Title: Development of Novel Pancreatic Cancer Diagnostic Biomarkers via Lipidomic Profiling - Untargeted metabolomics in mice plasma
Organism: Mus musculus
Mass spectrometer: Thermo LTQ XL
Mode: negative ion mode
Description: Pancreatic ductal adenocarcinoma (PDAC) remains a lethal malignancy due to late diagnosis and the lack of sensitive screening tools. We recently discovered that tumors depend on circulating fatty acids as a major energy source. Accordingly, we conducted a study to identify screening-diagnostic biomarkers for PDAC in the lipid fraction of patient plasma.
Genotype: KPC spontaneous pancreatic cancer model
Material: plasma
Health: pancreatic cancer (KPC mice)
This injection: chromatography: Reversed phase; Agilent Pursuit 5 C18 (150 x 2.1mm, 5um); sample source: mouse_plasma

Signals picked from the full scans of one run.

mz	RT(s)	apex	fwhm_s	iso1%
277.0	76	1.8e5	4	-
201.0	77	3.3e5	9	-
298.9	77	1.7e5	5	-
149.0	78	2.3e5	4	-
230.9	78	1.9e5	5	-
147.0	78	6.8e5	12	-
228.9	78	2.9e5	12	-
286.9	78	1.9e5	3	-
182.0	80	4.3e5	12	-
226.1	80	3.7e5	6	-
317.1	80	2.4e5	9	-
92.9	80	2.3e5	14	-
278.8	80	2.2e5	3	-
187.0	80	6.6e5	2	-
210.8	80	1.8e5	7	-
249.1	81	5.5e6	4	13
114.1	81	5.0e6	3	6
205.1	81	2.7e5	2	-
172.0	82	6.1e5	4	-
307.0	82	3.8e5	15	-
268.8	82	3.7e5	10	-
266.8	82	2.4e5	8	-
270.8	82	2.4e5	9	-
189.1	82	5.3e5	4	-
223.1	82	5.2e5	4	-
117.0	82	2.4e5	16	-
150.9	82	2.3e5	16	-
145.1	82	2.1e5	2	-
152.9	84	2.4e5	32	-
283.1	88	3.5e5	5	-
148.0	88	1.9e5	4	-
514.3	88	1.8e5	8	-
160.8	88	1.4e6	48	-
162.8	88	1.3e6	48	-
251.1	88	7.4e5	6	-
217.1	88	4.9e5	6	-
164.8	88	4.4e5	48	-
338.1	88	3.2e5	5	-
173.1	88	3.2e5	6	-
116.1	88	2.4e5	5	-
265.1	95	1.9e6	7	11
231.1	95	9.8e5	7	13
299.1	95	8.5e5	8	16
130.1	95	7.8e5	8	-
164.1	95	7.0e5	8	-
187.1	95	6.2e5	7	-
221.1	95	3.2e5	8	-
188.0	95	2.3e5	7	-
323.1	95	1.8e5	6	-
222.0	95	1.5e5	4	-
514.3	99	1.1e5	4	-
268.8	102	1.1e5	34	-
156.9	102	1.1e5	32	-
410.2	103	2.0e6	10	23
412.2	103	6.0e5	10	-
154.9	103	1.7e5	36	-
92.9	103	1.0e5	36	-
420.2	104	9.0e5	11	23
374.2	104	6.2e5	10	21
210.8	108	6.7e4	11	-
514.3	112	9.4e4	26	-
158.9	114	9.5e4	11	-
197.8	121	7.0e4	19	-
293.2	122	5.8e5	9	19
236.1	123	1.0e5	6	-
221.2	123	7.6e4	7	-
191.1	123	1.3e5	8	-
159.0	126	8.7e4	37	-
235.9	128	1.4e5	31	-
233.9	129	2.0e5	30	-
164.9	129	1.4e5	78	-
426.2	130	1.1e5	7	-
390.2	131	4.6e5	8	20
235.2	133	6.7e4	5	-
173.0	136	4.4e4	35	-
219.8	142	2.9e5	29	-
221.8	142	2.0e5	30	-
184.9	142	3.8e4	8	-
166.9	153	4.6e4	33	-
208.1	153	4.1e4	4	-
132.9	155	3.4e4	5	-
297.2	156	3.4e5	25	16
265.1	156	1.0e5	23	-
313.2	156	6.7e4	6	-
233.1	157	7.4e4	4	-
233.1	161	2.0e5	5	-
238.9	161	3.3e4	12	-
103.0	162	1.3e5	59	-
105.0	162	4.1e4	40	-
189.0	162	3.4e4	13	-
406.2	168	1.1e5	8	-
239.1	169	7.8e4	7	-
311.2	171	1.4e6	17	17
175.0	171	1.8e5	49	-
379.2	171	9.0e4	15	-
369.1	171	6.6e4	15	-
215.0	179	6.4e4	52	-
393.2	183	9.3e4	3	-
377.2	183	2.3e5	6	-
242.2	183	2.0e5	6	-
198.1	183	1.7e5	6	-
293.2	186	1.9e5	8	-
427.3	187	8.2e5	6	24
214.2	187	3.4e5	6	-
429.3	187	2.5e5	5	-
451.2	187	1.0e5	3	-
391.3	187	8.7e6	6	26
325.2	187	2.1e6	13	19
449.3	187	3.5e5	6	-
459.3	187	3.3e5	6	-
240.2	187	3.2e5	6	-
103.0	191	1.0e5	31	-
295.2	192	1.2e5	5	-
241.2	192	9.3e4	5	-
250.1	194	4.2e5	7	14
397.2	197	7.2e4	6	-
407.2	198	1.7e5	10	-
339.2	199	2.4e6	10	21
277.2	201	2.0e5	5	-
313.1	201	9.7e4	4	-
323.2	201	9.0e4	3	-
391.2	202	1.7e5	4	-
256.2	202	1.7e5	4	-
212.2	202	1.1e5	4	-
417.2	202	1.8e5	9	-
297.2	202	1.3e5	6	-
267.2	202	8.0e4	4	-
433.2	205	6.9e4	3	-
635.3	206	7.5e4	6	-
321.2	207	1.1e6	8	17
611.3	207	2.2e5	6	26
489.3	207	8.5e4	7	-
249.0	207	6.3e4	17	-
181.0	207	5.7e4	15	-
169.0	208	1.3e5	124	-
113.0	209	2.8e5	62	-
485.3	209	1.7e5	8	33
243.2	209	5.4e4	6	-
512.3	213	9.7e4	5	-
473.3	214	5.7e5	5	31
489.3	214	6.9e4	3	-
588.5	215	1.7e5	5	40
587.3	216	1.4e5	5	-
562.3	216	5.2e4	3	-
257.2	216	6.9e4	20	-
347.2	217	1.1e5	4	-
405.2	218	8.5e4	4	-
270.2	218	8.2e4	4	-
278.1	218	7.6e4	3	-
538.3	221	1.4e5	4	-
613.3	221	5.5e4	3	-
589.3	223	9.3e4	4	-
327.2	224	1.2e5	4	-
303.2	224	1.9e5	5	-
566.3	224	9.2e4	3	-
525.3	224	8.3e4	2	-
554.3	225	1.2e5	5	-
504.3	225	1.1e5	5	-
501.3	225	1.1e5	2	-
279.2	225	3.9e5	5	-
476.3	226	9.5e5	4	24
249.1	226	1.7e5	4	-
405.2	227	1.2e5	3	-
270.2	227	1.1e5	3	-
215.0	227	8.1e4	40	-
612.3	228	2.9e5	4	32
361.2	228	1.7e5	4	-
292.1	228	1.1e5	3	-
588.3	229	6.0e5	5	33
524.3	230	3.7e5	4	28
500.3	231	7.2e5	4	27
285.2	231	1.5e5	19	-
295.2	231	1.5e5	3	-
564.3	232	2.6e6	5	30
504.3	232	2.0e5	5	-
419.2	232	5.9e5	4	23
284.2	232	4.8e5	4	-
554.3	232	1.3e5	6	-
476.3	233	1.3e6	5	23
240.2	233	2.7e5	5	-
615.3	233	1.5e5	3	-
215.0	235	8.4e4	9	-
540.3	237	9.9e5	5	27
333.2	237	1.9e5	4	-
608.3	237	6.9e4	2	-
379.2	237	6.7e4	2	-
175.0	237	4.9e4	3	-
297.2	237	4.5e4	4	-
257.2	238	5.7e4	6	-
113.0	239	1.9e5	8	-
363.2	239	6.8e4	3	-
590.3	241	7.7e4	3	-
566.3	242	2.5e5	4	-
335.2	244	7.3e5	4	19
173.0	244	1.3e5	5	-
480.3	244	3.2e5	6	-
478.3	244	1.9e5	4	-
540.3	245	3.7e6	6	27
452.3	246	3.1e6	3	22
377.3	246	5.8e5	4	22
